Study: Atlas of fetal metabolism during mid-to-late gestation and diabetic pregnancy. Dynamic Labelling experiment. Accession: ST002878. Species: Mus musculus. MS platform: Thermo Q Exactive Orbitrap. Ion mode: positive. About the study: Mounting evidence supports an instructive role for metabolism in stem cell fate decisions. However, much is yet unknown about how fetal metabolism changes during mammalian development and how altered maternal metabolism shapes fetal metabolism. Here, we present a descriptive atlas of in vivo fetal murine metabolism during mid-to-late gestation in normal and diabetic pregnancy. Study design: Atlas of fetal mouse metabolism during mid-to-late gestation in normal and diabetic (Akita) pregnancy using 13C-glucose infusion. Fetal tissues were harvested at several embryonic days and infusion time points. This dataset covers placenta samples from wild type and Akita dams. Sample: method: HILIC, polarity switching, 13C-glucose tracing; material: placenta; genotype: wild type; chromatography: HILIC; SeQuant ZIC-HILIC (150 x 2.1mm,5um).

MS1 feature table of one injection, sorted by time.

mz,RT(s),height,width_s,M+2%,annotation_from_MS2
192.0238,445,2.2e5,16,-,
198.0519,445,1.4e5,30,-,
79.0216,445,1.3e5,55,-,
260.0259,445,1.0e5,18,-,
112.9998,445,9.9e4,18,-,
146.0920,448,3.2e6,18,1,C5H12N3O2+
192.0317,448,1.5e6,12,5,
146.0266,448,7.5e5,12,-,
358.1204,448,2.8e5,28,-,
86.0603,448,2.1e5,9,-,
184.0615,448,1.3e5,28,-,
160.1076,452,8.7e5,19,-,
184.0727,455,4.8e7,31,-,C5H15NO4P+
367.1377,455,7.2e5,28,-,C10H29N2O8P2+
395.1594,455,2.4e5,28,-,
98.9843,455,2.1e5,9,-,
185.0702,455,1.6e5,31,-,
106.0863,455,1.3e5,19,-,
417.1411,455,1.3e5,25,-,
389.1195,455,1.2e5,28,-,
207.0579,455,9.9e4,34,-,
228.0362,455,9.3e4,25,-,
134.0444,458,1.4e6,12,-,C4H7NO4 [M+H]+
104.0707,458,1.0e6,22,-,C4H10NO2+
87.0443,458,4.2e5,22,-,
173.0205,458,3.7e5,16,-,
195.0021,458,2.0e5,12,-,
178.0082,458,1.7e5,16,-,
116.0341,458,1.6e5,12,-,
361.0730,458,1.2e5,12,-,
184.0838,458,1.1e5,28,-,
249.0530,461,3.5e5,16,-,
336.1386,461,1.8e5,28,-,
104.1071,461,1.2e5,26,-,
176.0548,461,1.2e5,13,-,
101.0598,461,1.1e5,16,-,
158.0444,461,1.0e5,13,-,
176.1025,464,9.7e5,22,-,Citrulline; C6H13N3O3 [M+H]+
250.0499,464,3.2e5,35,-,
88.0760,464,9.5e4,52,-,
260.0730,464,9.4e4,28,-,
159.0760,467,9.6e5,22,-,C6H11N2O3+
168.0432,467,5.8e5,16,-,
198.0842,467,4.8e5,19,-,
489.1123,467,4.6e5,26,-,
568.1822,467,1.8e5,36,6,
128.9532,467,1.4e5,16,-,
113.0709,467,9.5e4,19,-,
118.0861,470,1.2e6,87,-,
152.0484,470,1.2e6,16,5,
325.0416,470,1.3e5,16,-,
118.0610,474,9.1e6,16,1,
212.0425,474,5.6e6,13,1,
192.0318,474,7.2e5,16,9,
146.0266,474,4.0e5,16,-,C5H8NO2S+
216.0136,474,4.0e5,13,-,
329.1474,474,3.6e5,16,-,
276.1178,474,2.6e5,13,21,
101.0347,474,2.6e5,13,-,
136.0478,474,1.7e5,13,-,
234.0241,474,1.6e5,13,-,
114.0913,474,1.4e5,131,-,
423.0768,474,1.4e5,10,-,
237.9954,474,1.0e5,13,-,
608.0862,477,8.5e5,23,5,
114.0661,477,5.1e5,26,-,
138.0545,477,3.0e5,17,-,C7H8NO2+
630.0680,477,2.3e5,17,5,
218.1491,477,1.1e5,20,-,
204.0860,480,7.5e5,27,1,
324.0576,480,2.3e5,23,-,
113.1154,480,2.2e5,282,-,
615.1519,480,1.9e5,23,7,
112.0506,480,1.7e5,27,-,
365.1038,487,3.5e5,30,-,
353.0605,487,3.0e5,13,-,
360.1483,487,1.5e5,27,-,
102.0551,487,1.3e5,20,-,
164.0734,487,9.9e4,17,-,
428.0348,490,1.1e6,26,2,
450.0165,490,1.0e5,26,-,
399.1428,494,1.1e6,23,4,S-adenosyl-L-methionine; C15H22N6O5S [M+H]+
353.1126,494,1.3e5,23,-,
315.0784,494,1.1e5,66,-,
250.0924,494,9.7e4,19,-,
142.0260,497,4.8e6,23,1,
164.0078,497,7.0e5,26,-,
283.0443,497,6.1e5,23,-,
120.9660,497,2.6e5,30,-,
305.0261,497,2.4e5,26,-,
569.0533,497,9.5e4,23,-,
137.0454,500,1.2e5,23,-,
185.9897,503,1.7e5,40,-,
175.0821,503,9.0e4,16,-,
276.1542,507,7.8e5,19,1,C11H21N3O5 [M+H]+
104.1071,507,9.3e4,104,-,C5H14NO+
109.0285,510,1.2e5,23,-,
338.0748,510,1.0e5,17,-,
142.9477,513,1.5e5,30,-,
88.0760,513,9.4e4,40,-,
